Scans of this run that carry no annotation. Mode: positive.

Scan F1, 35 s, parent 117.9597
m/z = 57.935 58.065 59.073 59.930 72.937 76.933 94.943
height = 1 100 61 4 2 8 3

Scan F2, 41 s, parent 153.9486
m/z = 56.965 60.995 70.979 71.940 71.983 71.987 72.937 79.006 80.945 82.013 83.014 84.011 85.008 85.014 87.993 88.990 89.993 98.955 100.024 101.025 102.022 103.025 106.004 107.001 108.004 112.006 112.971 113.009 116.966 120.032 121.037 125.011 130.017 130.982 131.020
height = 2 4 32 11 7 3 1 2 1 2 4 43 3 23 1 100 20 3 1 5 48 27 2 86 16 2 2 5 7 4 2 4 3 7 5

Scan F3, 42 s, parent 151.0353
m/z = 60.995 69.983 70.980 79.006 82.014 83.014 84.011 87.993 88.990 100.024 101.025 102.022 106.004 107.001 112.006 120.032 125.011 130.017
height = 3 2 32 1 2 2 58 5 100 2 2 57 3 75 5 3 2 5

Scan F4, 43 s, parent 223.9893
m/z = 68.982 86.992 90.864 98.978 105.004 116.988 126.973 134.999 144.983 153.009 154.967 162.856 162.994 172.978 176.953 182.962 190.968 190.989 191.009 200.973 218.984
height = 5 4 2 24 2 68 9 97 38 13 6 2 100 35 1 2 3 100 2 10 24

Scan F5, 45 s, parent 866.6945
m/z = 122.924 124.922 174.938 190.912 192.910 206.886 208.884 242.925 258.899 274.873 276.871 290.847 292.845 342.859 410.847
height = 100 5 2 34 1 24 3 5 27 39 4 5 2 1 2

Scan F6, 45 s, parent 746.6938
m/z = 122.904 122.927 190.895 190.916 206.866 206.891 258.905 274.843 274.880 290.854
height = 1 100 2 19 2 27 4 1 17 4

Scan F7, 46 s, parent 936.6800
m/z = 122.924 124.923 124.965 181.962 190.912 192.910 192.999 206.886 208.885 208.973 210.971 212.843 230.959 258.900 274.874 276.872 280.831 290.847 292.933 296.803 298.944 302.823 318.795 334.770 348.817 363.008 364.791 386.783 402.756 407.864 419.035
height = 100 19 2 15 23 7 23 30 11 66 18 16 3 10 29 7 4 8 5 7 6 9 13 5 4 3 6 18 5 4 4

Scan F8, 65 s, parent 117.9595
m/z = 58.065 59.073 59.930 76.933 94.944 95.050
height = 100 64 3 5 2 4

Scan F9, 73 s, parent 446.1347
m/z = 150.055 226.050 240.066 251.082 252.066 268.060 269.066 269.093 270.076 279.077 280.061 282.064 297.087
height = 2 2 1 2 4 11 4 15 1 4 9 4 100

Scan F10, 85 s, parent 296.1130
m/z = 73.944 91.054 119.050 151.076 200.070 205.087 216.893 232.098 233.083 242.766 250.109
height = 5 11 9 100 6 6 8 58 6 5 49

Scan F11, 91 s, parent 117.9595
m/z = 58.065 59.073 59.930 76.933 94.943
height = 100 63 3 5 2

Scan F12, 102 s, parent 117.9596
m/z = 58.065 59.073 59.930 76.933 94.943
height = 100 62 3 6 2

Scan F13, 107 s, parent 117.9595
m/z = 58.065 59.073 59.930 76.933 94.943
height = 100 62 3 6 2

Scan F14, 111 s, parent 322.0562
m/z = 82.052 83.055 114.055 120.044 121.028 137.060 138.063 148.039 167.070 168.040 169.047 176.034 194.045 200.071 201.074 204.029 226.894
height = 6 3 2 10 2 10 11 54 2 2 3 100 13 3 5 15 2

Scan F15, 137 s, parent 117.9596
m/z = 58.065 59.073 59.930 76.933 94.943
height = 100 63 3 6 3

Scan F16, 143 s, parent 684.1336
m/z = 85.028 137.059 207.982 225.992 235.977 249.992 251.000 264.008 268.002 269.011 273.992 280.002 281.011 292.003 294.019 302.008 304.003 310.013 312.007 314.023 322.012 324.007 326.022 330.018 334.012 339.016 340.023 342.018 344.034 352.023 360.028 368.034 369.040 370.034 371.041 522.078
height = 3 4 3 7 4 13 3 3 15 2 4 4 4 8 4 3 26 4 4 7 3 17 11 3 4 6 5 18 8 8 13 8 5 100 5 3

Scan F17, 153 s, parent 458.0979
m/z = 148.040 176.035 253.062 263.047 266.992 281.058 291.043 294.065 305.058 309.053 311.064 356.106 367.845 384.100 402.112 411.087 412.096 430.106 440.091 458.102
height = 4 8 5 30 3 9 12 4 8 40 4 4 3 12 100 5 22 37 27 8

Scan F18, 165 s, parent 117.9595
m/z = 58.065 59.073 59.930 76.933 94.943
height = 100 63 2 4 2

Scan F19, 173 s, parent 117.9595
m/z = 58.065 59.073 59.930 76.933 94.943
height = 100 63 2 4 2

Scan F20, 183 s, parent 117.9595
m/z = 58.065 59.073 59.930 76.933 94.943
height = 100 62 2 4 2

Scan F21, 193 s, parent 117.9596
m/z = 58.065 59.073 59.930 76.933 94.943
height = 100 62 1 3 1

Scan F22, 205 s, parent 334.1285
m/z = 65.940 90.986 121.908 137.061 183.045 185.796 201.056 211.041 225.057 229.051 245.233 271.062
height = 4 4 4 5 12 5 5 7 25 100 5 32

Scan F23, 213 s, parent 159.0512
m/z = 55.934 71.929 72.937 73.945 76.933 89.940 90.948 94.943 96.961 107.950 113.964 114.971 128.951
height = 100 11 33 1 5 4 17 2 3 6 2 1 3

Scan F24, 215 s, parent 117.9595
m/z = 58.065 59.073 59.930 76.933 94.943
height = 100 62 1 3 2

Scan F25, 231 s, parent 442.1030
m/z = 68.948 69.890 142.980 147.044 191.945 277.011 352.109 368.101 380.103 414.112 442.104
height = 5 5 6 9 6 5 11 10 100 8 36

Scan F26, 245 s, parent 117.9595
m/z = 58.065 59.073 59.930 76.933 94.943
height = 100 62 2 3 1

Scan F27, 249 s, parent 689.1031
m/z = 310.047 370.985 371.991 374.010 382.986 383.992 385.972 386.981 387.989 398.980 399.990 400.996 402.006 403.983 411.989 412.996 414.004 418.001 419.006 423.988 424.997 426.004 427.984 430.000 435.986 436.994 438.004 440.990 441.999 443.006 452.992 453.999 455.005 503.028 520.032 538.042
height = 13 74 14 29 23 11 11 30 21 72 54 63 15 30 61 30 14 37 11 19 72 26 40 36 12 10 19 23 100 35 34 66 13 46 21 42

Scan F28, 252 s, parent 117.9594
m/z = 58.065 59.073 59.930 76.933 94.943
height = 100 63 1 2 1

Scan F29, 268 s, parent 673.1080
m/z = 354.990 355.999 358.015 366.990 370.986 371.992 382.986 383.995 385.002 387.991 395.994 397.002 398.011 402.005 403.010 407.993 409.002 410.010 411.987 412.998 414.004 419.993 422.009 424.993 426.004 427.011 436.996 438.004 439.011 454.000 468.015 486.033 487.033 504.037 505.041 522.046
height = 74 12 17 15 25 22 38 43 44 13 30 24 11 36 12 16 59 23 18 13 25 11 19 10 100 47 38 56 11 14 15 13 55 13 15 56

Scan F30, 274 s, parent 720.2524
m/z = 85.029 88.089 91.055 93.035 93.071 97.030 99.045 105.071 121.066 125.061 127.041 133.066 137.061 145.051 149.062 153.092 161.062 165.056 167.073 177.057 181.089 191.073 192.080 193.089 197.083 209.059 209.084 217.089 533.129
height = 19 1 2 3 3 9 1 2 9 2 7 6 2 3 42 1 21 3 9 15 98 8 1 18 11 4 100 2 2

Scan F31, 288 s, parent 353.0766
m/z = 225.066 253.061 297.052 325.045 325.083
height = 15 10 100 11 34

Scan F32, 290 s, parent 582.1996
m/z = 133.039 229.086 286.848 291.101 299.768 319.097 323.126 351.123 352.132 353.103 368.126 383.150
height = 5 15 5 11 5 7 12 8 6 6 15 100

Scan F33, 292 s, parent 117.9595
m/z = 58.065 59.073 59.930 76.933 94.943
height = 100 62 1 3 1

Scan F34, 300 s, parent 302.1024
m/z = 164.033 178.051 187.086 191.124 206.046 206.172 210.092 228.066 228.104 229.075 238.089 256.099 274.109
height = 5 47 4 4 7 5 11 6 14 7 12 100 5

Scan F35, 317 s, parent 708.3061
m/z = 81.034 83.050 85.029 97.030 99.045 103.040 109.030 127.041 137.061 145.031 145.051 147.083 149.097 159.082 165.056 169.052 177.056 177.094 178.060 181.054 187.063 191.072 195.104 203.072 217.089 229.073 235.064 245.084 253.075 263.094 271.086 397.117 415.129 419.728
height = 11 3 35 15 24 13 40 100 3 3 18 2 2 3 4 5 4 5 2 2 15 2 4 2 4 5 3 8 8 4 12 3 6 2

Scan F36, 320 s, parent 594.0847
m/z = 107.049 133.065 135.044 149.059 161.059 163.039 176.083 177.055 177.091 181.085 191.070 193.086 195.065 209.081 233.997 235.977 249.995 282.019 295.096 308.988 323.975 326.999 399.053 409.034 411.054 414.077 417.064 424.062 425.069 426.079 427.048 429.059 442.072 445.058 460.082 485.035
height = 29 9 15 8 41 100 6 7 11 4 17 11 15 3 4 11 4 4 3 5 3 6 20 4 9 5 8 6 6 3 15 4 21 6 4 3

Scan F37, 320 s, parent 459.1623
m/z = 181.049 196.074 211.096 231.184 232.071 252.084 261.129 280.818 411.185
height = 100 5 12 4 55 8 5 5 4

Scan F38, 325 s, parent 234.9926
m/z = 55.934 57.070 93.069 105.033 122.872 179.105 181.966
height = 82 14 5 100 4 5 7

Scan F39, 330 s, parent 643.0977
m/z = 271.060 324.982 325.987 341.982 342.990 343.997 352.002 359.992 361.000 366.990 367.997 369.976 379.998 381.006 383.993 385.000 394.013 394.984 395.992 397.000 398.009 402.003 407.992 409.000 410.009 414.002 421.000 422.008 423.014 423.987 426.003 438.002 439.010 441.998 450.003 456.014
height = 3 4 9 43 51 10 7 100 11 6 5 4 16 3 54 8 10 11 32 12 11 4 13 6 8 5 4 6 3 10 6 6 4 8 5 7

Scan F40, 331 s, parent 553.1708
m/z = 91.918 94.962 268.818 271.061 272.064 273.066 274.069 275.071 340.208 343.675
height = 3 3 4 46 76 100 53 35 4 3

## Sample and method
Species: Piper
MS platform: Orbitrap ID-X
Preparation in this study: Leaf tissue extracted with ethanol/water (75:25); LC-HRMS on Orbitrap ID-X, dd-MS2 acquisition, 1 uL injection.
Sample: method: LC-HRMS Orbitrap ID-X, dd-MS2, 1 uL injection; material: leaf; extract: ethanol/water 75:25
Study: Piper Plants LC-HRMS Screening
Keywords: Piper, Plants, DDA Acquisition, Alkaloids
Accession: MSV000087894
